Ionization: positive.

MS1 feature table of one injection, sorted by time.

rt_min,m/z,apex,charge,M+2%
4.41,1249.362,5.0e1,-,-
4.41,809.202,4.9e1,-,-
4.42,841.158,6.7e1,-,-
4.42,1271.341,5.5e1,-,-
4.43,801.206,8.9e1,-,-
4.43,785.203,6.2e1,-,-
4.46,171.997,1.1e1,-,-
4.47,579.182,1.0e2,-,-
4.47,737.099,9.9e1,-,-
4.47,611.167,7.3e1,-,-
4.47,737.424,6.2e1,-,-
4.47,115.960,1.2e1,-,-
4.49,111.025,3.5e1,-,-
4.50,577.161,6.6e1,-,-
4.50,100.507,1.2e1,-,-
4.51,141.963,4.4e1,-,-
4.52,114.074,1.0e1,-,-
4.53,627.207,3.9e1,-,-
4.53,111.018,3.2e1,-,-
4.54,115.963,1.0e1,-,-
4.55,772.153,1.5e1,-,-
4.55,100.512,8.3e0,-,-
4.56,112.963,1.0e1,-,-
4.58,158.969,1.1e2,-,-
4.58,609.203,7.9e1,-,-
4.58,128.957,4.6e1,-,-
4.58,696.411,9.1e0,-,-
4.58,779.201,9.1e0,-,-
4.58,461.778,5.1e1,-,-
4.59,130.973,5.4e1,-,-
4.59,112.023,1.3e1,-,-
4.60,756.339,4.3e1,-,-
4.62,158.965,9.3e1,-,-
4.62,611.169,6.1e1,-,-
4.62,111.018,3.5e1,-,-
4.63,211.098,1.5e1,-,-
4.64,111.981,1.7e1,-,-
4.64,468.225,1.0e1,-,-
4.66,707.212,1.8e1,-,-
4.66,665.218,9.1e0,-,-
